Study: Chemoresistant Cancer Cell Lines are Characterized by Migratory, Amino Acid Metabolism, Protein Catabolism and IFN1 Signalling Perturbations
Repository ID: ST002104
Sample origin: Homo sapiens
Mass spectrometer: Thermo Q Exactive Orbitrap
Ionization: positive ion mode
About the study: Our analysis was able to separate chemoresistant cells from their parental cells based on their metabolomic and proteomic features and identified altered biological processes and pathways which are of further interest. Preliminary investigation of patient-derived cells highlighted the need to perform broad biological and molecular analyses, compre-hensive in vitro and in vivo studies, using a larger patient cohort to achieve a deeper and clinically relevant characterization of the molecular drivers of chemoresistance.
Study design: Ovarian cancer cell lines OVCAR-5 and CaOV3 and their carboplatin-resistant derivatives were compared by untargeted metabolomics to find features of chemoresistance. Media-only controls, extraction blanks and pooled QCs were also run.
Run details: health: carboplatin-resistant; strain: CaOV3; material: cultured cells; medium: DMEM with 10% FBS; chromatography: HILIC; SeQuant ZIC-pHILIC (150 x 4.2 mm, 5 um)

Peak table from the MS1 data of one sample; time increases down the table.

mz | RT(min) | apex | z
495.3287 | 3.95 | 1.2e6 | -
745.6477 | 3.95 | 9.0e5 | -
371.2986 | 3.96 | 1.6e6 | -
374.3171 | 3.96 | 1.6e6 | -
285.8171 | 3.98 | 1.2e6 | -
1082.9026 | 3.99 | 1.3e6 | -
1108.9303 | 3.99 | 9.2e5 | -
468.3081 | 4.01 | 1.3e6 | -
239.1754 | 4.01 | 9.1e5 | -
410.3261 | 4.02 | 1.0e6 | -
216.1960 | 4.04 | 1.4e6 | -
530.4230 | 4.05 | 5.6e6 | -
450.3227 | 4.05 | 1.4e6 | -
502.3923 | 4.05 | 1.3e6 | -
467.3482 | 4.05 | 1.2e6 | -
226.1801 | 4.07 | 3.3e6 | -
541.4285 | 4.07 | 2.6e6 | -
529.4259 | 4.07 | 1.7e6 | -
551.4474 | 4.10 | 2.2e6 | -
680.5166 | 4.12 | 5.2e6 | 1
524.4214 | 4.12 | 1.5e6 | -
925.7509 | 4.12 | 1.1e6 | -
414.3104 | 4.13 | 2.5e6 | -
395.2957 | 4.13 | 2.2e6 | -
531.4269 | 4.13 | 2.1e6 | -
353.0477 | 4.13 | 1.7e6 | -
186.1572 | 4.13 | 1.4e6 | -
432.2808 | 4.13 | 1.1e6 | -
429.3379 | 4.15 | 3.1e6 | -
522.4205 | 4.16 | 1.0e6 | -
139.6121 | 4.16 | 9.9e5 | -
1126.9010 | 4.16 | 8.9e5 | -
204.1678 | 4.16 | 8.8e5 | -
192.1386 | 4.18 | 8.9e5 | -
563.4097 | 4.19 | 1.8e6 | -
311.1223 | 4.19 | 1.4e6 | -
435.2889 | 4.19 | 1.3e6 | -
412.3107 | 4.21 | 2.8e6 | -
388.2537 | 4.21 | 1.5e6 | -
923.7485 | 4.21 | 1.4e6 | -
431.3374 | 4.24 | 3.4e6 | -
149.1326 | 4.25 | 2.5e6 | -
569.4587 | 4.25 | 1.6e6 | -
558.3637 | 4.25 | 1.4e6 | -
712.5860 | 4.25 | 9.4e5 | -
221.1943 | 4.27 | 1.5e6 | -
542.4317 | 4.27 | 1.1e6 | -
168.1466 | 4.27 | 9.3e5 | -
561.4629 | 4.28 | 2.4e6 | -
447.3474 | 4.28 | 2.3e6 | -
924.7482 | 4.28 | 2.2e6 | -
591.4414 | 4.28 | 1.6e6 | -
632.4907 | 4.28 | 1.2e6 | -
550.4537 | 4.28 | 1.0e6 | -
564.4123 | 4.28 | 9.2e5 | -
896.7163 | 4.30 | 1.5e6 | 1
345.2829 | 4.30 | 1.5e6 | -
343.2956 | 4.30 | 1.0e6 | -
1126.9036 | 4.30 | 9.3e5 | -
342.2637 | 4.31 | 9.8e5 | -
584.4696 | 4.33 | 2.1e6 | -
344.2280 | 4.33 | 1.4e6 | -
558.5438 | 4.33 | 1.2e6 | -
523.4154 | 4.34 | 3.1e6 | -
551.4470 | 4.34 | 2.5e6 | -
533.3256 | 4.34 | 9.9e5 | -
586.3893 | 4.37 | 8.9e5 | -
204.1055 | 4.40 | 1.6e6 | -
212.1647 | 4.40 | 1.3e6 | -
259.2202 | 4.43 | 3.3e6 | -
614.5164 | 4.43 | 2.2e6 | 1
592.4443 | 4.43 | 1.0e6 | -
215.1278 | 4.45 | 2.8e6 | -
230.1750 | 4.45 | 2.3e6 | -
121.9663 | 4.45 | 1.6e6 | -
265.1118 | 4.45 | 9.8e5 | -
144.9988 | 4.45 | 9.1e5 | -
144.9921 | 4.46 | 1.1e6 | -
472.3770 | 4.46 | 9.7e5 | -
144.1022 | 4.46 | 8.9e5 | -
233.1384 | 4.48 | 5.5e6 | 1
510.1366 | 4.48 | 5.1e6 | 1
250.1649 | 4.48 | 4.0e6 | -
188.1282 | 4.48 | 3.2e6 | -
455.3502 | 4.48 | 2.9e6 | -
144.9941 | 4.48 | 1.6e6 | -
229.1548 | 4.48 | 1.3e6 | -
595.6408 | 4.48 | 1.2e6 | -
193.1436 | 4.48 | 1.2e6 | -
144.9728 | 4.48 | 1.1e6 | -
135.1017 | 4.48 | 1.1e6 | -
572.4703 | 4.48 | 1.0e6 | -
156.1385 | 4.48 | 9.5e5 | -
466.3192 | 4.48 | 8.8e5 | -
412.7823 | 4.48 | 8.7e5 | -
316.2483 | 4.49 | 1.9e6 | -
483.3436 | 4.49 | 1.7e6 | -
185.1286 | 4.49 | 1.4e6 | -
444.3491 | 4.49 | 1.1e6 | -
260.2025 | 4.49 | 8.9e5 | -
281.1496 | 4.51 | 5.1e6 | -
325.1214 | 4.51 | 4.5e6 | -
190.0898 | 4.51 | 3.1e6 | -
184.0606 | 4.51 | 3.1e6 | -
216.1597 | 4.51 | 2.8e6 | -
279.1342 | 4.51 | 2.7e6 | -
413.2883 | 4.51 | 2.2e6 | -
231.1703 | 4.51 | 2.0e6 | -
198.1491 | 4.51 | 2.0e6 | -
352.6301 | 4.51 | 1.8e6 | -
200.1282 | 4.51 | 1.7e6 | -
354.1277 | 4.51 | 1.6e6 | -
258.1700 | 4.51 | 1.6e6 | -
704.2526 | 4.51 | 1.5e6 | -
218.1388 | 4.51 | 1.3e6 | -
128.1072 | 4.51 | 1.3e6 | -
220.0991 | 4.51 | 1.2e6 | -
232.1906 | 4.51 | 1.2e6 | -
292.2120 | 4.51 | 9.4e5 | -
616.4270 | 4.52 | 5.1e6 | 1
256.1756 | 4.52 | 5.0e6 | -
466.2008 | 4.52 | 4.9e6 | -
300.2029 | 4.52 | 4.2e6 | -
186.1126 | 4.52 | 4.2e6 | -
239.1493 | 4.52 | 4.2e6 | -
372.2494 | 4.52 | 3.8e6 | -
183.1382 | 4.52 | 3.3e6 | -
258.0796 | 4.52 | 3.3e6 | -
236.1495 | 4.52 | 3.2e6 | -
299.1063 | 4.52 | 2.7e6 | -
297.0896 | 4.52 | 2.6e6 | -
288.2171 | 4.52 | 2.6e6 | -
201.1487 | 4.52 | 2.5e6 | -
271.1656 | 4.52 | 2.5e6 | -
91.0546 | 4.52 | 2.5e6 | -
208.0970 | 4.52 | 2.2e6 | -
130.0864 | 4.52 | 2.2e6 | -
165.1275 | 4.52 | 1.9e6 | -
120.0807 | 4.52 | 1.9e6 | -
261.0692 | 4.52 | 1.9e6 | -
452.1852 | 4.52 | 1.7e6 | -
173.0810 | 4.52 | 1.6e6 | -
174.1127 | 4.52 | 1.6e6 | -
267.1333 | 4.52 | 1.6e6 | -
183.1018 | 4.52 | 1.4e6 | -
202.1075 | 4.52 | 1.3e6 | -
239.1389 | 4.52 | 1.3e6 | -
169.0862 | 4.52 | 1.2e6 | -
116.0707 | 4.52 | 1.2e6 | -
185.1175 | 4.52 | 1.2e6 | -
216.1234 | 4.52 | 1.1e6 | -
192.1021 | 4.52 | 1.1e6 | -
276.1806 | 4.52 | 1.1e6 | -
166.0864 | 4.52 | 1.1e6 | -
143.0705 | 4.52 | 1.1e6 | -
86.0964 | 4.52 | 1.0e6 | -
262.1287 | 4.52 | 1.0e6 | -
167.1068 | 4.52 | 9.1e5 | -
184.0970 | 4.52 | 8.6e5 | -
911.2442 | 4.54 | 3.7e6 | 1
514.2499 | 4.54 | 3.0e6 | 2
190.0536 | 4.54 | 2.2e6 | -
212.1493 | 4.54 | 2.0e6 | -
520.0403 | 4.54 | 1.8e6 | -
269.1381 | 4.54 | 1.6e6 | -
296.1353 | 4.54 | 1.4e6 | -
114.0303 | 4.54 | 9.7e5 | -
522.0361 | 4.54 | 9.5e5 | -
228.1232 | 4.54 | 9.0e5 | -
267.1452 | 4.55 | 3.6e6 | 1
260.1856 | 4.55 | 3.5e6 | -
462.3489 | 4.55 | 3.3e6 | 2
517.0404 | 4.55 | 3.2e6 | -
518.0435 | 4.55 | 2.6e6 | -
519.0389 | 4.55 | 2.4e6 | -
331.2841 | 4.57 | 3.7e6 | 1
160.0969 | 4.57 | 1.5e6 | -
933.2259 | 4.57 | 1.3e6 | -
222.0795 | 4.57 | 1.2e6 | -
402.3396 | 4.57 | 1.2e6 | -
359.3154 | 4.58 | 3.8e6 | -
313.2739 | 4.58 | 1.2e6 | -
341.3051 | 4.58 | 1.1e6 | -
621.9865 | 4.58 | 1.0e6 | -
209.1650 | 4.58 | 8.9e5 | -
478.1079 | 4.60 | 4.6e6 | 1
619.9877 | 4.63 | 1.2e6 | -
581.9672 | 4.64 | 1.6e6 | 1
132.9648 | 4.66 | 9.6e5 | -
360.3193 | 4.66 | 9.3e5 | -
374.3074 | 4.66 | 9.2e5 | -
170.1176 | 4.67 | 8.9e5 | -
144.9603 | 4.72 | 1.3e6 | -
190.1075 | 4.73 | 2.1e6 | -
353.2661 | 4.73 | 1.9e6 | -
586.5369 | 4.75 | 9.7e5 | -
136.0758 | 4.75 | 9.3e5 | -
355.2226 | 4.77 | 1.6e6 | -
214.0909 | 4.78 | 3.2e6 | -
178.0863 | 4.78 | 2.6e6 | -
